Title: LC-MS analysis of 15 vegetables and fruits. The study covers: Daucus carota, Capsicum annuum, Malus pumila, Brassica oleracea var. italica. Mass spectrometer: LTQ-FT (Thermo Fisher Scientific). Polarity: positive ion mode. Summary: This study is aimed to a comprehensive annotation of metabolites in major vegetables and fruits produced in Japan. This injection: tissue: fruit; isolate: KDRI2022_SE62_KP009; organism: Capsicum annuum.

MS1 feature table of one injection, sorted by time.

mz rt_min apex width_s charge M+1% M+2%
927.492 53.99 1.0e5 14 2 82 -
917.430 53.99 6.9e4 19 1 44 -
972.927 53.99 6.7e4 12 2 71 -
1367.738 53.99 2.6e4 23 - - -
670.712 53.99 2.3e4 27 - - -
710.374 54.04 8.6e4 25 - - -
880.561 54.04 4.9e4 30 - - -
933.414 54.04 3.6e4 34 - - -
1079.499 54.04 3.4e4 17 - - -
861.552 54.04 2.4e4 39 - - -
1203.667 54.09 1.4e5 14 1 77 -
1488.754 54.09 5.5e4 17 - - -
895.557 54.09 5.3e4 36 - - -
873.379 54.09 5.1e4 23 - - -
735.359 54.09 4.9e4 14 - - -
674.483 54.09 4.8e4 45 - - -
789.403 54.09 4.1e4 35 - - -
1023.597 54.09 3.8e4 14 - - -
573.304 54.09 3.7e4 51 - - -
1188.701 54.09 3.3e4 35 - - -
1181.472 54.09 3.3e4 17 - - -
558.273 54.09 3.1e4 14 - - -
1185.662 54.09 2.9e4 14 - - -
913.566 54.09 2.7e4 22 - - -
701.210 54.09 1.5e4 25 - - -
977.406 54.14 7.1e4 14 2 85 -
1057.608 54.14 7.1e4 48 - - -
589.297 54.14 4.3e4 25 - - -
427.248 54.14 3.4e4 22 - - -
877.559 54.14 2.4e4 27 - - -
845.389 54.17 4.4e4 60 - - -
1061.984 54.17 1.9e4 17 - - -
785.199 54.22 1.1e5 17 1 25 -
227.164 54.22 9.5e4 19 - - -
209.153 54.22 4.7e4 26 - - -
855.370 54.22 3.5e4 33 - - -
489.196 54.22 3.0e4 11 - - -
1015.914 54.22 2.3e4 17 - - -
719.225 54.22 2.3e4 35 - - -
501.269 54.27 1.3e5 21 1 31 -
947.252 54.27 5.6e4 16 - - -
767.187 54.27 5.4e4 20 - - -
659.437 54.27 4.4e4 16 - - -
623.145 54.27 3.6e4 16 - - -
854.464 54.27 3.2e4 21 - - -
717.202 54.27 3.1e4 30 - - -
597.363 54.31 1.3e5 19 - - -
606.348 54.31 1.2e5 24 - - -
1141.530 54.31 1.1e5 12 - - -
875.470 54.31 1.1e5 12 - - -
417.300 54.31 6.3e4 15 - - -
553.300 54.31 6.1e4 19 - - -
395.118 54.31 5.6e4 22 - - -
1123.523 54.31 5.2e4 12 - - -
293.122 54.31 3.7e4 24 - - -
965.264 54.31 3.7e4 16 - - -
760.414 54.31 3.5e4 19 - - -
515.176 54.36 8.7e4 13 - - -
271.242 54.36 6.2e4 33 1 27 -
289.253 54.36 2.5e4 30 - - -
432.282 54.36 2.4e4 16 - - -
935.466 54.42 1.5e5 14 1 57 -
1041.328 54.42 8.4e4 14 - - -
323.112 54.42 6.6e4 14 - - -
1042.345 54.42 3.7e4 11 - - -
845.085 54.42 3.1e4 33 - - -
1204.655 54.42 2.8e4 27 - - -
1203.688 54.42 2.7e4 27 - - -
677.020 54.48 1.5e5 89 - - -
1059.623 54.48 1.5e5 20 - - -
673.220 54.48 1.3e5 67 - - -
1026.621 54.48 1.1e5 20 - - -
1165.498 54.48 1.0e5 22 1 55 -
899.423 54.48 9.6e4 19 1 64 -
1079.502 54.48 8.7e4 30 - - -
747.087 54.48 7.9e4 93 - - -
430.267 54.48 7.6e4 17 - - -
671.962 54.48 7.0e4 33 - - -
1027.641 54.48 6.5e4 38 - - -
863.565 54.48 5.8e4 25 - - -
959.673 54.48 4.8e4 41 - - -
962.252 54.48 4.8e4 36 - - -
830.222 54.48 4.2e4 13 - - -
1045.623 54.48 4.0e4 31 - - -
411.253 54.48 4.0e4 19 - - -
751.771 54.48 3.7e4 30 - - -
538.142 54.48 2.8e4 25 - - -
204.087 54.48 2.0e4 36 - - -
1015.419 54.54 1.5e5 19 2 130 -
753.231 54.54 1.0e5 19 - - -
985.419 54.54 8.5e4 17 1 67 -
614.295 54.54 8.1e4 40 - - -
735.218 54.54 6.9e4 27 - - -
1079.488 54.54 6.8e4 16 1 54 -
1367.732 54.54 6.1e4 19 - - -
1019.436 54.54 5.9e4 41 - - -
717.506 54.54 5.7e4 25 - - -
1007.435 54.54 5.6e4 22 2 86 -
613.689 54.54 5.2e4 25 - - -
1127.635 54.54 4.9e4 14 - - -
1001.376 54.54 4.1e4 27 - - -
1004.441 54.54 4.1e4 28 - - -
562.952 54.54 3.8e4 63 - - -
847.068 54.54 3.7e4 85 - - -
845.555 54.54 2.8e4 54 - - -
1021.438 54.54 2.5e4 57 - - -
611.603 54.54 2.1e4 22 - - -
867.315 54.59 3.2e4 14 - - -
605.136 54.59 3.0e4 24 - - -
319.227 54.64 1.4e5 14 - - -
549.270 54.64 1.3e5 14 - - -
619.260 54.64 1.3e5 14 - - -
567.281 54.64 1.3e5 14 - - -
857.244 54.64 9.9e4 11 - - -
473.202 54.64 8.5e4 14 - - -
534.145 54.64 6.5e4 14 - - -
693.311 54.64 6.4e4 26 - - -
531.258 54.64 6.0e4 11 - - -
249.060 54.64 5.9e4 24 - - -
290.087 54.64 5.7e4 24 - - -
677.178 54.64 5.2e4 9 - - -
1354.647 54.68 1.2e5 13 - - -
769.319 54.68 6.2e4 14 - - -
421.206 54.68 5.0e4 26 - - -
1029.364 54.68 4.0e4 22 - - -
801.263 54.68 3.8e4 13 - - -
717.212 54.68 3.5e4 19 - - -
781.317 54.68 2.0e4 13 - - -
721.241 54.68 1.7e4 16 - - -
231.050 54.72 1.9e4 42 - - -
767.193 54.72 1.5e4 16 - - -
1075.620 54.77 4.1e4 16 - - -
923.394 54.81 1.3e5 16 1 54 -
1051.558 54.81 3.9e4 22 1 69 -
846.387 54.81 3.1e4 10 - - -
833.409 54.81 2.7e4 10 - - -
737.234 54.81 2.1e4 68 - - -
741.404 54.85 1.4e5 20 1 48 -
696.334 54.85 3.3e4 42 - - -
269.226 54.85 2.4e4 14 - - -
1131.463 54.85 2.2e4 27 - - -
465.284 54.91 1.1e5 17 1 21 -
573.165 54.91 8.3e4 54 - - -
807.343 54.91 7.8e4 19 - - -
713.334 54.91 6.4e4 12 - - -
489.196 54.91 4.5e4 14 - - -
1037.446 54.91 2.8e4 19 - - -
627.338 54.91 2.6e4 40 - - -
1169.683 54.91 1.8e4 25 - - -
293.124 54.91 1.6e4 14 - - -
738.377 54.94 1.0e5 21 - - -
303.232 54.94 6.4e4 14 - - -
900.434 54.94 4.4e4 23 - - -
1007.600 54.94 4.1e4 26 1 85 -
740.389 54.94 3.8e4 41 - - -
700.510 54.94 3.3e4 15 - - -
577.337 54.94 2.7e4 87 - - -
272.246 54.94 1.6e4 9 - - -
857.248 54.97 1.6e5 11 - - -
839.365 54.97 1.6e5 18 1 52 -
1165.489 54.97 1.5e5 17 1 50 -
497.113 54.97 1.5e5 21 1 17 -
985.424 54.97 1.5e5 18 1 41 19
479.103 54.97 1.3e5 18 - - -
594.335 54.97 1.3e5 26 - - -
821.218 54.97 1.0e5 18 1 48 -
575.321 54.97 1.0e5 21 1 34 -
613.357 54.97 1.0e5 14 - - -
695.327 54.97 8.4e4 26 - - -
575.182 54.97 7.8e4 15 - - -
411.252 54.97 7.7e4 14 - - -
841.381 54.97 7.4e4 31 1 38 -
1183.501 54.97 6.8e4 21 - - -
967.415 54.97 6.3e4 30 - - -
557.172 54.97 5.5e4 21 - - -
1021.447 54.97 5.5e4 14 - - -
642.160 54.97 5.1e4 21 - - -
874.276 54.97 4.3e4 24 - - -
225.148 54.97 4.3e4 19 - - -
821.362 54.97 4.2e4 11 - - -
1124.113 54.97 4.0e4 20 - - -
823.371 54.97 3.6e4 21 - - -
719.368 54.97 3.5e4 14 - - -
735.523 54.97 2.9e4 26 - - -
557.303 54.97 1.9e4 28 - - -
1058.422 55.00 1.4e5 42 2 111 -
1003.433 55.00 1.3e5 24 1 54 -
897.566 55.00 1.2e5 16 1 43 -
917.439 55.00 1.2e5 18 1 51 -
1147.478 55.00 1.0e5 23 1 64 -
677.177 55.00 9.4e4 18 - - -
839.218 55.00 9.0e4 18 - - -
677.317 55.00 8.1e4 27 - - -
1001.397 55.00 7.7e4 21 - - -
1050.430 55.00 7.5e4 45 2 94 -
1059.924 55.00 7.2e4 21 - - -
717.507 55.00 7.1e4 26 1 36 -
699.497 55.00 4.9e4 18 - - -
1020.422 55.00 4.5e4 29 - - -
1167.514 55.00 4.2e4 34 - - -
864.564 55.00 3.5e4 42 - - -
1045.617 55.00 3.5e4 18 - - -
538.145 55.00 3.1e4 35 - - -
861.548 55.05 6.6e4 18 - - -
1020.444 55.05 4.3e4 34 - - -
1239.690 55.09 1.4e5 12 1 79 -
1023.602 55.09 8.9e4 14 - - -
573.306 55.09 3.3e4 28 - - -
427.247 55.09 2.9e4 13 - - -
633.226 55.09 2.0e4 18 - - -
1028.625 55.09 1.6e4 13 - - -
1325.693 55.16 1.3e5 13 - - -
445.258 55.16 1.2e5 22 - - -
895.556 55.16 1.1e5 24 1 64 -
861.361 55.16 6.8e4 10 2 73 -
1024.623 55.16 4.8e4 20 - - -
913.565 55.16 4.7e4 22 - - -
877.542 55.16 4.1e4 20 1 54 -
786.306 55.16 3.3e4 16 - - -
850.372 55.20 6.8e4 15 - - -
905.468 55.20 3.8e4 22 - - -
764.370 55.27 1.6e5 15 1 34 -
875.389 55.27 1.3e5 60 1 45 -
775.411 55.27 3.1e4 21 - - -
949.276 55.27 2.3e4 20 - - -
927.994 55.34 7.3e4 14 - - -
1001.383 55.34 3.0e4 19 - - -
840.364 55.37 4.6e4 12 - - -
1007.562 55.37 3.0e4 19 - - -
613.685 55.37 3.0e4 20 - - -
1060.915 55.37 2.3e4 32 - - -
678.319 55.37 2.0e4 11 - - -
466.291 55.37 1.8e4 19 - - -
1059.596 55.41 9.4e4 8 - - -
1012.531 55.41 5.7e4 18 - - -
874.264 55.41 4.4e4 24 - - -
1368.764 55.41 2.2e4 14 - - -
670.702 55.41 2.0e4 16 - - -
822.233 55.41 1.8e4 23 - - -
207.159 55.41 1.7e4 31 - - -
624.151 55.41 1.7e4 27 - - -
204.087 55.41 1.2e4 8 - - -
1354.649 55.44 4.7e4 10 - - -
344.149 55.44 2.3e4 10 - - -
481.280 55.44 1.8e4 58 - - -
896.572 55.44 1.8e4 15 - - -
882.574 55.44 1.8e4 21 - - -
901.445 55.47 3.4e4 26 - - -
753.236 55.47 2.3e4 28 - - -
789.307 55.47 1.6e4 17 - - -
1027.641 55.51 4.8e4 42 1 47 -
603.264 55.51 4.8e4 15 - - -
1190.692 55.51 4.3e4 16 - - -
777.337 55.51 3.2e4 13 - - -
608.318 55.51 2.0e4 13 - - -
740.392 55.54 4.8e4 16 - - -
457.206 55.58 5.0e4 31 - - -
678.372 55.58 3.0e4 10 - - -
1440.665 55.58 2.8e4 17 - - -
849.372 55.58 2.6e4 19 - - -
850.386 55.62 2.6e4 21 - - -
483.258 55.62 2.4e4 10 - - -
589.294 55.62 2.2e4 34 - - -
699.190 55.62 2.0e4 18 - - -
988.927 55.62 1.9e4 20 - - -
519.135 55.62 1.5e4 22 - - -
537.145 55.67 9.8e4 24 - - -
717.208 55.67 9.0e4 17 1 42 -
735.219 55.67 6.3e4 19 - - -
748.640 55.67 5.3e4 31 - - -
1152.485 55.67 4.6e4 20 - - -
770.259 55.67 4.6e4 18 - - -
973.473 55.67 4.4e4 14 - - -
754.361 55.67 2.0e4 21 - - -
751.770 55.67 2.0e4 31 - - -
555.155 55.73 1.1e5 30 1 26 -
1487.736 55.73 8.8e4 20 - - -
1024.601 55.73 6.6e4 34 - - -
711.320 55.73 5.3e4 16 - - -
395.118 55.73 5.0e4 12 - - -
1045.629 55.73 3.5e4 24 - - -
898.561 55.73 3.4e4 28 - - -
1124.110 55.73 3.0e4 24 - - -
670.712 55.73 3.0e4 30 - - -
839.173 55.73 2.9e4 22 - - -
991.475 55.73 2.6e4 20 - - -
735.514 55.73 2.6e4 17 - - -
1097.517 55.73 2.5e4 24 - - -
1037.448 55.73 2.0e4 22 - - -
895.557 55.78 1.5e5 27 1 54 -
1023.602 55.78 1.2e5 20 1 61 -
913.567 55.78 8.6e4 34 - - -
877.549 55.78 6.2e4 32 1 63 -
564.264 55.78 6.2e4 16 - - -
896.378 55.78 6.1e4 13 2 100 -
606.349 55.78 5.1e4 16 - - -
1221.697 55.78 4.9e4 30 - - -
905.864 55.78 4.9e4 13 - - -
1147.464 55.78 4.8e4 24 - - -
547.239 55.78 4.7e4 13 - - -
772.382 55.78 4.2e4 44 - - -
1001.403 55.78 3.7e4 26 - - -
754.371 55.78 3.6e4 20 - - -
715.481 55.78 3.6e4 27 - - -
733.503 55.78 3.6e4 30 - - -
427.246 55.78 3.6e4 30 - - -
703.229 55.78 2.4e4 13 - - -
862.548 55.78 2.0e4 38 - - -
626.327 55.78 2.0e4 23 - - -
323.112 55.83 5.2e4 13 - - -
881.287 55.83 4.3e4 16 - - -
701.213 55.83 3.9e4 36 - - -
846.071 55.83 3.6e4 30 - - -
1146.490 55.83 3.5e4 20 - - -
719.220 55.83 3.2e4 68 - - -
394.910 55.83 2.9e4 34 - - -
519.125 55.83 1.7e4 28 - - -
965.279 55.83 1.3e4 27 - - -
919.461 55.88 7.0e4 16 - - -
773.406 55.88 4.5e4 30 - - -
432.282 55.94 2.6e4 62 - - -
597.363 56.01 1.4e5 27 1 38 -
1189.999 56.01 1.0e5 14 - - -
989.438 56.01 8.3e4 33 1 54 -
1239.690 56.01 7.8e4 11 - - -
1441.678 56.01 3.5e4 24 - - -
715.493 56.01 3.4e4 34 - - -
581.366 56.01 3.4e4 27 - - -
760.454 56.01 3.3e4 21 - - -
435.308 56.01 2.9e4 27 - - -
821.367 56.01 2.3e4 24 - - -
289.252 56.01 2.1e4 34 - - -
843.540 56.01 1.3e4 24 - - -
605.135 56.07 1.6e5 21 1 19 -
787.214 56.07 1.5e5 14 1 32 -
785.200 56.07 1.2e5 21 - - -
949.267 56.07 1.2e5 14 1 34 -
682.183 56.07 9.9e4 17 - - -
889.480 56.07 9.3e4 30 1 39 -
821.222 56.07 8.0e4 21 1 34 -
417.300 56.07 7.1e4 30 - - -
587.125 56.07 6.4e4 30 - - -
917.436 56.18 8.7e4 78 1 55 -
862.562 56.18 3.3e4 56 - - -
970.481 56.18 3.3e4 17 - - -
699.504 56.18 3.2e4 28 - - -
840.359 56.18 2.6e4 50 - - -
555.155 56.23 1.3e5 20 - - -
1003.434 56.23 1.2e5 17 - - -
717.208 56.23 1.2e5 13 - - -
575.321 56.23 1.2e5 20 - - -
537.146 56.23 1.0e5 20 - - -
735.218 56.23 9.5e4 13 - - -
1367.744 56.23 7.4e4 24 - - -
1006.422 56.23 6.1e4 19 - - -
573.164 56.23 5.6e4 23 - - -
1028.630 56.23 5.1e4 43 - - -
770.258 56.23 3.5e4 19 - - -
719.369 56.23 2.2e4 32 - - -
750.203 56.28 8.6e4 160 - - -
843.095 56.28 8.6e4 50 - - -
674.482 56.28 7.2e4 108 - - -
671.962 56.28 5.7e4 147 - - -
613.690 56.28 5.0e4 47 - - -
807.349 56.28 3.1e4 32 - - -
699.201 56.28 2.8e4 23 - - -
666.265 56.34 1.0e5 19 - - -
962.242 56.34 5.4e4 85 - - -
789.088 56.34 5.3e4 15 - - -
789.568 56.34 5.1e4 23 - - -
820.377 56.34 4.8e4 33 - - -
615.792 56.34 4.7e4 148 - - -
1165.503 56.34 3.1e4 41 - - -
789.029 56.34 2.9e4 26 - - -
749.426 56.34 2.1e4 40 - - -
747.088 56.41 7.1e4 89 - - -
845.078 56.41 4.1e4 66 - - -
670.706 56.41 3.5e4 51 - - -
625.322 56.49 7.2e4 76 - - -
905.371 56.49 5.5e4 23 - - -
959.663 56.49 4.5e4 60 - - -
1307.657 56.49 4.2e4 31 - - -
896.381 56.49 3.9e4 20 - - -
895.557 56.56 1.5e5 18 - - -
1325.693 56.56 1.3e5 15 - - -
913.569 56.56 1.1e5 18 1 67 -
1019.437 56.56 8.9e4 19 - - -
353.123 56.56 8.6e4 20 - - -
573.305 56.56 5.8e4 32 - - -
711.321 56.56 4.0e4 19 - - -
693.314 56.56 3.7e4 20 - - -
754.371 56.56 2.5e4 37 - - -
323.112 56.61 1.6e5 15 - - -
1187.674 56.61 1.5e5 25 1 50 -
605.134 56.61 1.5e5 15 - - -
919.467 56.61 1.2e5 20 1 63 -
785.197 56.61 1.2e5 11 - - -
682.184 56.61 1.0e5 15 - - -
821.227 56.61 1.0e5 18 1 34 -
1049.419 56.61 9.5e4 13 2 102 -
